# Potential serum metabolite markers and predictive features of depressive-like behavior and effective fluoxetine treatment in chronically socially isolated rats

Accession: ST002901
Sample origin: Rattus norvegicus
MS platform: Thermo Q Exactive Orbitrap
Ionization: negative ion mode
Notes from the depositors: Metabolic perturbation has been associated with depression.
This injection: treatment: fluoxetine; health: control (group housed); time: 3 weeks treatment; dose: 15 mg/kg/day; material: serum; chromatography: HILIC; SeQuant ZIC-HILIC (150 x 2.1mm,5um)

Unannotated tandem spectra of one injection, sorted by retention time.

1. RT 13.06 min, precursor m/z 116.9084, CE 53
strong (>30%): 99.927 91.974 52.001

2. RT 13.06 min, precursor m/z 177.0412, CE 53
strong (>30%): 134.555 133.248 62.261 56.075 53.888 51.414

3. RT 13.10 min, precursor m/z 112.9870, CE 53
strong (>30%): 68.996
medium (5-30%): 110.796 110.618 96.662 86.543 85.030

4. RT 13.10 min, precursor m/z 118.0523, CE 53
strong (>30%): 118.052 74.025 72.009
medium (5-30%): 82.572 74.167 59.834 57.285

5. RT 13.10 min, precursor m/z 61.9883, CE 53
strong (>30%): 61.988

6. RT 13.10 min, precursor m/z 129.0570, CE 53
strong (>30%): 94.547 85.790 85.502 84.943 83.732 72.573 65.295 59.650

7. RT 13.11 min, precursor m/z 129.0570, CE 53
strong (>30%): 85.066 76.872 51.692

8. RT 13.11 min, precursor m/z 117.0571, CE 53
strong (>30%): 117.057 99.927 73.030 71.050 71.013 59.014

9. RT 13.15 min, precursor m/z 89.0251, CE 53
strong (>30%): 89.025
weak (<5%): 87.009 71.014

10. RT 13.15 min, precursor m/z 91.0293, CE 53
strong (>30%): 91.030
medium (5-30%): 75.207 62.787 62.525

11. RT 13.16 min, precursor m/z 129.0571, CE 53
strong (>30%): 110.088 87.057 85.066 67.071 58.030

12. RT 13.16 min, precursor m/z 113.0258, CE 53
strong (>30%): 68.996
medium (5-30%): 109.449 90.277 85.030 78.313 74.562 51.085

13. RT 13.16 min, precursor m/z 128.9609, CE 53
strong (>30%): 120.907 97.443 90.391 84.944 71.014 54.269

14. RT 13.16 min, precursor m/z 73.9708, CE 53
strong (>30%): 73.971 69.310 66.883 66.268 63.824 55.387 54.421

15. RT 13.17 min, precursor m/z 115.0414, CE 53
strong (>30%): 58.133 56.985 54.581

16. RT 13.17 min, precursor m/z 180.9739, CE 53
strong (>30%): 136.900 82.929 74.824 66.927 62.514 57.160

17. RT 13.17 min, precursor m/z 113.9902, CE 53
strong (>30%): 84.124 82.421 78.120 75.855 67.471 58.361

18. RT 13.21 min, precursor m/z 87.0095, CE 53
strong (>30%): 87.009
medium (5-30%): 57.279

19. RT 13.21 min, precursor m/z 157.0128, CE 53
strong (>30%): 89.025
medium (5-30%): 114.841 96.670 93.233 66.372

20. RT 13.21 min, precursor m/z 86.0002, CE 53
strong (>30%): 86.000 79.793 76.456 71.414 70.695 67.355 62.134 51.738 51.047

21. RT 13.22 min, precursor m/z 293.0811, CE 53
strong (>30%): 178.980 167.355 128.038 96.748 80.581 77.509 59.050 57.097 54.473

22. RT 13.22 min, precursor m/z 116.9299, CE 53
strong (>30%): 116.930 100.764 99.927 97.840 77.776 73.030
medium (5-30%): 72.540 68.109

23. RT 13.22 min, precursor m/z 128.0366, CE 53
strong (>30%): 128.036 93.361 82.824 63.196

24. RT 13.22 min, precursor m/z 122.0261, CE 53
strong (>30%): 122.026 94.031 57.976 50.930

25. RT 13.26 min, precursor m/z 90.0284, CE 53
strong (>30%): 90.029
weak (<5%): 74.424 70.822 63.922

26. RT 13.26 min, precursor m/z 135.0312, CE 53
strong (>30%): 135.031 75.009
medium (5-30%): 89.025 59.014

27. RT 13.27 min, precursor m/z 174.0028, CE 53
strong (>30%): 61.988
medium (5-30%): 131.084
weak (<5%): 91.973 89.025

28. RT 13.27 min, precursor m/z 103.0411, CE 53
strong (>30%): 74.025 72.009
medium (5-30%): 78.690 77.462 76.817 62.363 55.011

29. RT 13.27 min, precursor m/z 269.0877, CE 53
strong (>30%): 91.974 89.025
medium (5-30%): 251.621 215.592 191.978 95.760 85.698

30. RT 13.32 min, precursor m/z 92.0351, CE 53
strong (>30%): 92.035
medium (5-30%): 62.779 60.140 59.073 55.406
weak (<5%): 55.259 51.786 51.049

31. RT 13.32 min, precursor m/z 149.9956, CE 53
strong (>30%): 149.996 106.006 76.041 70.010

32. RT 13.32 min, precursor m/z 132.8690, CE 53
strong (>30%): 132.869
medium (5-30%): 96.854 81.958 77.950 74.080 71.014 61.019

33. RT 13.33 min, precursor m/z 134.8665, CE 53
strong (>30%): 134.867 75.009
medium (5-30%): 117.933 91.976 72.993

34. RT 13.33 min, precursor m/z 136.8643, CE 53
strong (>30%): 136.864 93.035
medium (5-30%): 93.130 63.958 52.975

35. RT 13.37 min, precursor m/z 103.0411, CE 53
strong (>30%): 103.041 87.926 73.030 59.014 58.959 57.034

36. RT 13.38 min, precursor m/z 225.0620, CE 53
strong (>30%): 124.919 91.975 50.003
medium (5-30%): 53.922

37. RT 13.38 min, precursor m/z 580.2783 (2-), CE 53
strong (>30%): 842.321 580.275 468.311 347.450 337.711 204.222 156.029 133.578 130.898 119.127 87.315

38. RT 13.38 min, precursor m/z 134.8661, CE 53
strong (>30%): 134.867 75.009
medium (5-30%): 89.025 72.993 56.898

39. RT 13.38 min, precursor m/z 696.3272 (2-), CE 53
strong (>30%): 896.392 886.034 696.327 165.056 123.469 110.301
medium (5-30%): 162.886

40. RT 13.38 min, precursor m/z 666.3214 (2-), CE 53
strong (>30%): 825.776 783.810 666.323 116.840 114.705

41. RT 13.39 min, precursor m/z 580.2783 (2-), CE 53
strong (>30%): 685.101 598.902 580.279 475.466 403.194 141.652 139.390 137.095 124.175 110.026 88.041

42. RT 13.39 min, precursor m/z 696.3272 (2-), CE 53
strong (>30%): 696.329 491.581 163.991
medium (5-30%): 375.175 267.020 266.664 254.346 109.594

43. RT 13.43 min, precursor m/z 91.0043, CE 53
strong (>30%): 82.797 69.462 60.466 56.469 52.204

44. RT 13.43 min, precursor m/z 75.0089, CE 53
strong (>30%): 75.009
medium (5-30%): 71.600

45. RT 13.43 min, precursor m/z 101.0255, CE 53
strong (>30%): 91.974 73.029 59.014
medium (5-30%): 70.011

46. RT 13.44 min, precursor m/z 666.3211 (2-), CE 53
strong (>30%): 666.322 183.090
medium (5-30%): 1039.009 281.636 178.502 162.835 159.278 153.128 146.360 143.643 141.849 137.510 99.881 96.898 96.010

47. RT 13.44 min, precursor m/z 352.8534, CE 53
strong (>30%): 339.774 273.955 131.129 99.994

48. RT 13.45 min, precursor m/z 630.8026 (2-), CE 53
strong (>30%): 1001.435 630.802 91.974
medium (5-30%): 439.081 300.535 165.711 151.273 148.417 108.807

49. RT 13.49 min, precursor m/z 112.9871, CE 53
strong (>30%): 68.996
medium (5-30%): 100.209 92.802 85.030 68.877 66.250 51.196 50.023

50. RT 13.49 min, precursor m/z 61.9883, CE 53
strong (>30%): 61.988

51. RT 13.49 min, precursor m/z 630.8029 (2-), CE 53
strong (>30%): 630.804 96.010 88.041
medium (5-30%): 922.696 892.639 622.294 305.162 291.886 279.181 182.147 181.098 166.089 165.104 130.871 130.064 110.026 98.026

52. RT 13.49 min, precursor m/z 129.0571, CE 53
strong (>30%): 121.496 111.078 89.977 84.944

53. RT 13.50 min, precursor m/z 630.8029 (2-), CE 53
strong (>30%): 1220.463 1162.042 1112.492 622.802 348.231 304.727 130.063 110.026 101.357 96.010 88.041
medium (5-30%): 653.818 209.097

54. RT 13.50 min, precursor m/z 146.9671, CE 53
strong (>30%): 91.976 61.988
medium (5-30%): 84.874 79.115

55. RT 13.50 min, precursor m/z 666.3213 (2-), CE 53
strong (>30%): 1259.809 489.827 425.405 183.090

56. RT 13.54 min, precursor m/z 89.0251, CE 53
strong (>30%): 89.025
weak (<5%): 87.009 71.014

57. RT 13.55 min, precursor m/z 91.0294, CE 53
strong (>30%): 91.029
medium (5-30%): 81.850 77.712 59.324 54.621 51.110

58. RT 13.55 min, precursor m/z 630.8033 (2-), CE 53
strong (>30%): 632.308 130.063 96.010
medium (5-30%): 537.536 258.222 228.949 221.858 219.699 198.595 184.395 170.685 160.055 151.165 109.670 88.041

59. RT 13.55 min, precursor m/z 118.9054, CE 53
strong (>30%): 104.387 102.488 96.410 91.976 91.971 80.288 56.351
medium (5-30%): 77.817 63.282

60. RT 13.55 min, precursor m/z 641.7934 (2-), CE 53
strong (>30%): 745.735 641.796
medium (5-30%): 469.652 376.607 198.607 148.409 121.165 107.196 99.672

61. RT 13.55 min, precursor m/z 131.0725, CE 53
strong (>30%): 131.073 85.066 74.026 56.894

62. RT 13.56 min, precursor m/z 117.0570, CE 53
strong (>30%): 99.927 91.974 73.030

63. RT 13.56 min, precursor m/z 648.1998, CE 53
strong (>30%): 241.302 140.892 132.917 91.978 91.972 70.977 60.091

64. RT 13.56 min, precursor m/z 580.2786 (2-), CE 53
strong (>30%): 293.549 182.064 177.936 96.010 91.974 89.804 88.041 81.717
medium (5-30%): 86.681

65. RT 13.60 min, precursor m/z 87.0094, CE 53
strong (>30%): 87.009
medium (5-30%): 61.835 60.119 53.347 53.336

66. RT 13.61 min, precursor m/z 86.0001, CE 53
strong (>30%): 86.000 55.209 51.278 50.745

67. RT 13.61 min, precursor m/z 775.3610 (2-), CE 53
strong (>30%): 775.364
medium (5-30%): 848.354 760.678 312.132 302.483 221.665 193.920 178.768

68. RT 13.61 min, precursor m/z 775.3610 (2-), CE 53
strong (>30%): 775.362
medium (5-30%): 1475.516 1226.979 1200.041 648.005 343.157 185.503 144.077 137.600 131.084 112.052

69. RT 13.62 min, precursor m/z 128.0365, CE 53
strong (>30%): 128.037 80.780 74.880 66.665 64.504

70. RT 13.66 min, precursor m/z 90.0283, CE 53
strong (>30%): 90.028
weak (<5%): 53.867 50.954 50.501

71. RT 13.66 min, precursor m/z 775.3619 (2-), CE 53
strong (>30%): 1375.837 1068.203 659.337 483.229 468.122 143.167 131.083 128.546

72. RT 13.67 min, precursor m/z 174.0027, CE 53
strong (>30%): 61.988
medium (5-30%): 140.943 131.084 104.141 87.902

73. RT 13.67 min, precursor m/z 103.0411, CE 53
strong (>30%): 100.566 74.025 69.811
medium (5-30%): 75.895 75.503 69.388 66.441 65.439 60.902

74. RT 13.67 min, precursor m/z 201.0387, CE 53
strong (>30%): 91.977 89.025
medium (5-30%): 152.992 135.176 91.971
